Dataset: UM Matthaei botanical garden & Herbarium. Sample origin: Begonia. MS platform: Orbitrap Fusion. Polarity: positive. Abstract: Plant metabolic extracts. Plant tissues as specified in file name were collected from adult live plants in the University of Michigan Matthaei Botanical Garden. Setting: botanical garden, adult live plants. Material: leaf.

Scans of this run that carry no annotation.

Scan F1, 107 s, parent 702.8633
mz: 90.9771 158.9641 226.9514 294.9392 362.9262 430.9143
Rel. Int.: 93 161 999 55 165 43

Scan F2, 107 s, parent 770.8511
mz: 90.9771 158.9640 226.9513 294.9393 362.9260 430.9134
Rel. Int.: 97 143 999 62 234 105

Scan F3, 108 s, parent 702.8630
mz: 90.9771 158.9641 226.9513 294.9389 362.9258 430.9127
Rel. Int.: 78 142 999 54 190 52

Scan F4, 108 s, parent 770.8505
mz: 90.8783 90.9775 135.1655 158.9639 226.9514 294.9383 362.9262 430.9115 479.5598
Rel. Int.: 21 99 23 130 999 61 276 122 24

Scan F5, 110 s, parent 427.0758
mz: 80.0674 83.0521 98.9763 143.0018 158.9965 161.0123 170.9961 177.0065 182.9964 189.0073 201.0071 219.0178 237.0269 243.0174 261.0280 265.0219 279.0387 291.0385 297.0492 298.0526 307.0334 307.0648 321.0115 321.0493 321.0843 325.0441 367.0532 427.0731
Rel. Int.: 32 27 42 43 43 47 63 72 45 57 172 179 38 436 675 41 999 64 376 47 495 34 35 686 39 74 150 155

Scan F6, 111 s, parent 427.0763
mz: 158.9967 162.9909 170.9960 174.9916 177.0072 182.9971 189.0071 201.0066 213.0067 219.0180 231.0173 237.0280 243.0175 247.0123 261.0280 265.0226 273.0278 279.0385 291.0385 297.0500 307.0342 321.0493 321.0847 333.0491 351.0601 381.0720 399.0811 427.0754
Rel. Int.: 33 21 81 20 48 20 108 165 23 108 29 56 170 43 999 139 81 659 183 68 30 436 28 47 46 25 33 182

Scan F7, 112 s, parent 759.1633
mz: 74.0511 209.9969 243.0164 261.0280 273.0285 279.0389 291.0395 321.0491 333.0504 351.0600 352.0423 381.0709 382.1234 399.0820 417.0464 435.0565 441.0912
Rel. Int.: 48 52 50 604 66 211 205 519 80 123 64 277 63 309 840 183 999

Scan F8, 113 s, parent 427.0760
mz: 158.9970 162.9903 170.9969 177.0070 182.9964 189.0073 201.0075 219.0183 231.0168 237.0280 243.0173 247.0114 261.0280 265.0230 273.0279 279.0096 279.0388 291.0388 309.0504 321.0496 321.0844 333.0493 337.7285 337.7651 351.0592 381.0711 399.0821 427.0761
Rel. Int.: 46 24 83 56 33 68 136 114 60 72 196 40 999 164 103 42 601 179 33 403 25 43 24 45 70 24 45 221

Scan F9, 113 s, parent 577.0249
mz: 136.9327 196.9534 214.9630 232.9750 244.9731 256.9731 274.9840 298.9841 316.9946 335.0046 359.0048 377.0545 419.0263 479.0475
Rel. Int.: 24 24 101 24 69 90 98 135 617 185 90 22 29 999

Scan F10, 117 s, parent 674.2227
mz: 70.0658 77.0900 84.9612 163.0390 165.0545 285.0759 301.0693 313.0701 327.0869 384.1440 447.1047 465.1212 617.1736 674.2234
Rel. Int.: 999 24 27 232 238 132 40 61 153 114 52 63 50 192

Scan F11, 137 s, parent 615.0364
mz: 98.9760 116.9863 143.0021 161.0118 163.0275 186.9905 201.0433 205.0020 211.0279 223.0123 229.0394 248.9919 255.0185 267.0023 273.0271 275.0067 285.0143 299.0070 317.0178 318.9976 335.0287 337.0078 342.9987 361.0079 379.0182 386.9865 404.9973 423.0078
Rel. Int.: 52 61 131 161 54 141 53 461 79 422 79 567 53 839 132 75 63 91 296 74 123 197 79 180 59 139 935 999

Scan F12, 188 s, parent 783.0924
mz: 161.0127 163.0390 186.9916 205.0027 218.9969 237.0070 248.9921 255.0177 267.0013 273.0287 279.0183 297.0282 301.0014 305.0328 313.0242 315.0375 319.0124 323.0450 325.0228 337.0238 355.0352 385.0471 393.0125 404.9977 411.0230 423.0077 429.0344 441.0214
Rel. Int.: 77 999 75 77 130 504 217 429 258 237 87 233 219 82 116 82 201 104 81 184 103 83 679 198 834 424 929 258

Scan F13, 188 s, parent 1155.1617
mz: 127.0389 139.0387 163.0386 237.0074 247.0593 248.9926 255.0172 267.0017 271.0593 273.0286 275.0540 287.0538 289.0701 301.0013 319.0125 355.0332 393.0133 404.9957 407.0753 409.0894 411.0236 423.0089 429.0346 441.0192 567.0298 573.0559 585.0434 603.0490
Rel. Int.: 299 317 529 302 373 238 177 197 175 222 208 216 358 149 258 169 792 264 250 322 957 760 999 561 422 153 448 320

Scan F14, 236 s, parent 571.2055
mz: 98.9766 124.8581 158.9961 177.0072 219.0174 263.0945 281.1054 305.1056 323.1168 341.1267 365.1267 365.1692 383.1368 425.1482 443.1591 455.3536
Rel. Int.: 38 22 42 57 27 102 80 227 999 334 378 33 29 489 174 24

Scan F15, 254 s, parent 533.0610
mz: 51.0449 114.0542 206.0447 209.1537 339.1939 361.0227 367.0116 383.6976 385.0227 389.0163 403.0337 407.0225 410.2169 415.0346 421.0433 433.0464 445.0419 451.0534 475.0536 487.0536 505.0656 508.7865 523.0760
Rel. Int.: 24 28 61 49 34 92 32 33 53 43 369 39 27 39 171 146 60 46 35 451 999 31 79

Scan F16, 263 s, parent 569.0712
mz: 301.1483 321.0359 377.0440 407.0560 419.0551 449.0245 453.0745 461.0677 479.0827 497.0860 551.0582 569.0709
Rel. Int.: 16 18 139 136 30 184 22 46 183 661 33 999

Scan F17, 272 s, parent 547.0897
mz: 141.8347 193.1576 251.0692 325.0509 338.0695 355.0618 379.0629 393.0766 409.0739 417.0458 421.0733 439.0843 457.0941 458.1142 475.1045
Rel. Int.: 25 23 23 46 25 378 100 35 136 32 82 255 359 76 999

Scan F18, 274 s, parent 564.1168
mz: 67.9938 135.0661 238.9564 313.0486 337.6711 337.7076 355.0611 379.0623 409.0726 421.0726 439.0839 457.0953 475.1042
Rel. Int.: 21 21 20 24 35 49 165 35 28 42 138 176 999

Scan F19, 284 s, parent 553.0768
mz: 342.0737 361.0514 370.0177 391.0614 433.0323 438.8670 445.0696 463.0813 481.0919 529.0684 535.0669 553.0774
Rel. Int.: 62 128 49 148 342 55 113 210 351 64 197 999

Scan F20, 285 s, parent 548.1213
mz: 309.0588 339.0662 363.0667 393.0781 405.0812 423.0890 441.0993 459.1095
Rel. Int.: 22 148 23 37 28 92 151 999

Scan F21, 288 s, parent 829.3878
mz: 82.8752 147.1168 163.0391 164.0427 253.1958 271.2063 289.2181 355.0640 356.0653 397.0742 409.0714 411.1687 418.8051 429.1792 435.3742 451.2727 457.1744 458.0956 465.2243 475.1048 523.2546 536.7751 620.1319 638.1382 724.5319 821.0065
Rel. Int.: 20 34 200 46 80 78 30 69 72 32 23 999 21 625 25 62 733 21 21 79 89 23 77 39 22 24

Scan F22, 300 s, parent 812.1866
mz: 57.9011 83.0155 112.1205 147.0440 164.0915 187.8292 355.0613 397.3644 439.0860 457.0966 475.1078 603.1302 621.1424 698.0355
Rel. Int.: 33 32 34 999 41 53 270 39 110 101 58 78 149 46

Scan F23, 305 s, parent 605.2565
mz: 139.0729 151.0393 151.0726 153.0889 163.0733 165.0883 195.0988 239.1254 271.1503 273.1096 315.0827 315.1197 327.0867 327.1194 359.1459 447.1423 449.1599 459.1395 465.1508 477.1518 479.1672 509.1780 541.2050
Rel. Int.: 248 43 704 44 71 236 368 46 27 25 42 763 44 141 238 29 46 41 98 999 39 432 144

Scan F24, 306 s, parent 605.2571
mz: 80.0061 87.9035 91.0658 127.0727 139.0728 151.0389 151.0727 153.0886 163.0727 165.0885 195.0988 270.7285 315.1198 315.1547 327.1194 357.1286 359.1465 454.9025 459.1422 465.1508 469.6858 477.1519 479.1696 509.1773 541.2026 573.2345
Rel. Int.: 22 21 27 33 199 26 619 44 71 260 256 29 518 52 137 46 181 28 74 111 28 999 37 400 107 41
